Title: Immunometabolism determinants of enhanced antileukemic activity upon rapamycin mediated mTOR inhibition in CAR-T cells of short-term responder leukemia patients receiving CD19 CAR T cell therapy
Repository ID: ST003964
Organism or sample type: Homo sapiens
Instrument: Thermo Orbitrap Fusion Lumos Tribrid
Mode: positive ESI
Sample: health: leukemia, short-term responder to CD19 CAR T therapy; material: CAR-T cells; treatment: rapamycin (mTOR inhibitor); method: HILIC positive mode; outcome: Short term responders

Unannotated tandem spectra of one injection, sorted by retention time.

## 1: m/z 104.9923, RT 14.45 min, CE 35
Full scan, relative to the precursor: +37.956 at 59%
   peak_mz  rel. int.
=====================
   95.0490        100
   64.0154         81
   77.0383         67

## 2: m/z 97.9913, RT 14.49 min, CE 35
   peak_mz  rel. int.
=====================
   56.0493        100
   56.9645         93
   42.0337         81
   43.0177         76
   64.0872         66
   51.0441         62
   64.9867         53

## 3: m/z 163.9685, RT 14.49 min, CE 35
   peak_mz  rel. int.
=====================
  100.0240        100
   40.9871         88
   64.9270         80
   82.0134         39
  140.9903         33
  139.1527         28
  133.9090         27
  125.9030         27
   53.9019         26
  131.9810         25

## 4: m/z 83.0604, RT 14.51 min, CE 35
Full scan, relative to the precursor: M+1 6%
   peak_mz  rel. int.
=====================
   42.0337        100
   83.0601          1

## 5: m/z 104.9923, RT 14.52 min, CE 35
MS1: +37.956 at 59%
   peak_mz  rel. int.
=====================
   95.0490        100
   64.0156         98

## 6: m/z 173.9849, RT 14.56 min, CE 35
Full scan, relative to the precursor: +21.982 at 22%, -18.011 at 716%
   peak_mz  rel. int.
=====================
   72.9371        100
   70.0647         83
  108.1297         79
   94.0214         79

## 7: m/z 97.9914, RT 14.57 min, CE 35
   peak_mz  rel. int.
=====================
   56.0494        100
   42.7079         67
   50.9482         67
   41.5677         66
   73.7828         63
   72.0810         58

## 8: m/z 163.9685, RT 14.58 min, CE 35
   peak_mz  rel. int.
=====================
  100.0240        100
   64.9271         66
  140.9908         58
   82.0136         47
   40.9871         41
   88.1169         36
  156.1833         36
   44.0493         34
   70.9708         34
  114.0578         33

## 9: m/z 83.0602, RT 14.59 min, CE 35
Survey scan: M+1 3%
   peak_mz  rel. int.
=====================
   42.0337        100

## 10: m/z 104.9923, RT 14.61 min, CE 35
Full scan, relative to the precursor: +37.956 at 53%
   peak_mz  rel. int.
=====================
   64.0155        100
   95.0489         79
   77.0385         49
  101.1236         46
   41.0638         31

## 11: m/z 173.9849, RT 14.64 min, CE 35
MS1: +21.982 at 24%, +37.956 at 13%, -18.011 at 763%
   peak_mz  rel. int.
=====================
  134.0686        100
   91.8607         97
   65.9208         93
  138.0101         92

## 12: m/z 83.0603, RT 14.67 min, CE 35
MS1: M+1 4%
   peak_mz  rel. int.
=====================
   42.0337        100
   83.0601          1

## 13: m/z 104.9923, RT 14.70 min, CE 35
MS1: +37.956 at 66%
   peak_mz  rel. int.
=====================
   95.0490        100
   64.0156         90
   78.0536         47
   49.9403         38

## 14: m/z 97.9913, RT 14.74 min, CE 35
   peak_mz  rel. int.
=====================
   56.0493        100
   55.8938         77
   55.0540         68
   46.0640         63
   77.0891         60
   86.0047         58

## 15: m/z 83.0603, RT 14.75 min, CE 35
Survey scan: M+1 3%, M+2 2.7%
   peak_mz  rel. int.
=====================
   42.0337        100

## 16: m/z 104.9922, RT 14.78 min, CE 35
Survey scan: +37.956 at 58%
   peak_mz  rel. int.
=====================
   95.0489        100
   64.0156         99
   50.7246         58
   56.5170         34
   48.0763         34
   44.6893         33
   67.2753         32
   55.4622         31
   51.3536         31

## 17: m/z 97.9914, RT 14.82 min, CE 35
   peak_mz  rel. int.
=====================
   56.0494        100
   42.0337         82
   70.0650         67
   59.0895         52
   75.0417         52

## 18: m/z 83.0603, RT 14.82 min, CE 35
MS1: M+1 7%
   peak_mz  rel. int.
=====================
   42.0337        100

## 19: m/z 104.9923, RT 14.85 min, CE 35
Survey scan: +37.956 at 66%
   peak_mz  rel. int.
=====================
   64.0156        100
   50.7252         67
   95.0490         45
   47.3995         31
   48.2227         28
  103.1478         28
   91.8946         28
   88.3722         28
   44.2384         28
   94.3738         28
   89.8346         27
   48.7905         26
   59.3508         24

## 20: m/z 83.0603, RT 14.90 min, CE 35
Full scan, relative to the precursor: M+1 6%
   peak_mz  rel. int.
=====================
   42.0337        100
   83.0602          1

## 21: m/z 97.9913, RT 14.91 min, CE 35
   peak_mz  rel. int.
=====================
   56.0493        100
   42.0337         74

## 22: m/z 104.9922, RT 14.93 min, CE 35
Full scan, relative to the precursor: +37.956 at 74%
   peak_mz  rel. int.
=====================
   95.0489        100
   64.0156         96
   77.0384         45
   88.0755         39
   64.9174         39
   42.0630         31

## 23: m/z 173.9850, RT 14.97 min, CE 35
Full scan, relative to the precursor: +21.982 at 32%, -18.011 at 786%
   peak_mz  rel. int.
=====================
   50.7256        100
   44.0552         89
  108.8243         82
   67.6643         79
   47.3710         75
   63.0937         75
   90.2152         74
   59.1894         73
  108.8585         73
   91.2094         67
   45.7893         64

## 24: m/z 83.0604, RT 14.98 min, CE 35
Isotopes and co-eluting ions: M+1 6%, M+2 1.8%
   peak_mz  rel. int.
=====================
   42.0339        100

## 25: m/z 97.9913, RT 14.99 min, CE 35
   peak_mz  rel. int.
=====================
   56.0493        100
   42.0337         88
   56.9646         67
   53.9510         54
   80.0594         53
   65.0446         52

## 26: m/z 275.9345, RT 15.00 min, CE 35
   peak_mz  rel. int.
=====================
  159.0984        100
  195.2346         86
   89.9305         81
   54.8991         81
  216.9172         79
   75.0351         78
  182.8055         78
   64.0137         77

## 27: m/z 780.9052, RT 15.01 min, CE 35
   peak_mz  rel. int.
=====================
  250.0578        100
  474.9755         95
  371.7055         95
  496.3490         92
  140.0345         89

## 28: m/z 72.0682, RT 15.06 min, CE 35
   peak_mz  rel. int.
=====================
   42.0337        100
   55.0541         97
   57.0571         61
   43.0416         37
   44.0494         18
   56.0493         11
   53.0385          3
   52.9319          3
   51.9409          3
   55.8500          3
   67.3689          2
   61.8489          2
   55.7809          2
   57.4190          2
   44.2122          2
   53.7142          2
   63.0934          2
   66.7643          2
   70.5259          2
   53.1196          2

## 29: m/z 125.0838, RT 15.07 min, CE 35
   peak_mz  rel. int.
=====================
   42.0337        100
   43.0370         39
   43.0307          6
  125.0835          3
   56.0494          1
   83.0601          1
   84.0635          1

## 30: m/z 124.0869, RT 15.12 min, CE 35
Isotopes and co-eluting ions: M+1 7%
   peak_mz  rel. int.
=====================
   42.0337        100
  124.0867         16

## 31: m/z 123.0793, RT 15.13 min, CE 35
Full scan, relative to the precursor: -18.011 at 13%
   peak_mz  rel. int.
=====================
   42.0337        100
   46.1740         19
  108.6434         17
   45.8214         16
   92.8872         16
   82.0524         15
   45.8312         15
   45.8800         15
   58.7470         15

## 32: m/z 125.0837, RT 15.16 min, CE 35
   peak_mz  rel. int.
=====================
   42.0337        100
   43.0371         41
   43.0307          5
   83.0601          3
  125.0846          2
   65.0659          2
   59.0577          1
   98.0529          1

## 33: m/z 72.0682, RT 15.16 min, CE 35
   peak_mz  rel. int.
=====================
   55.0540        100
   42.0337         83
   57.0571         65
   43.0415         30
   44.0493         21
   56.0493         14
   53.0384          3
   43.0178          3
   54.0337          2
   45.9088          2
   44.4074          1
   55.2602          1
   69.0877          1
   68.0502          1
   50.9428          1

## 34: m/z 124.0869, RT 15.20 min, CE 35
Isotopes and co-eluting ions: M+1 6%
   peak_mz  rel. int.
=====================
   42.0337        100
  124.0866         11

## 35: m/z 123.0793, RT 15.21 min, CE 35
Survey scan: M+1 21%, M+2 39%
   peak_mz  rel. int.
=====================
   42.0337        100
   82.0523         17
   41.0259          9
  123.0789          7

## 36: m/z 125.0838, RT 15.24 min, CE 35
   peak_mz  rel. int.
=====================
   42.0337        100
   43.0371         43
   43.0308          7
   56.0494          4
   59.0775          4
   82.0652          4
   61.0482          4
   44.9630          4

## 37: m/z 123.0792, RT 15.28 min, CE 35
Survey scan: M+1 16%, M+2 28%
   peak_mz  rel. int.
=====================
   42.0337        100
   82.0523         18
   41.0258         13
  123.0793          5
   65.0123          2
   79.0538          2
   57.0705          2

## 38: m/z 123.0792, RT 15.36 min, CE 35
   peak_mz  rel. int.
=====================
   42.0337        100
   82.0523         17
   41.0259         12
  123.0793         12
   81.0696          5
   80.0491          4
   79.0540          4
   54.0336          4
   43.0177          3
   68.0492          3
   67.0541          3
   81.0446          2
   55.0289          2
   55.0540          2
   95.0489          2
   41.0384          2
   67.0416          2
   53.0385          1
  103.9294          1
   79.0860          1

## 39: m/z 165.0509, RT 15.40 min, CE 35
   peak_mz  rel. int.
=====================
  105.6802        100
   69.7785         97
   67.6893         92
  106.2353         91
   40.1868         91
   75.0577         90
   47.3983         89
   55.1478         86
  142.1735         86
   67.6318         86
   78.5300         84
   65.8530         84
   58.8585         81
  117.1371         80
   57.5208         77

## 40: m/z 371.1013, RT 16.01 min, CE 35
   peak_mz  rel. int.
=====================
  317.6986        100
  361.8896         94
   52.0266         92
  145.1214         85
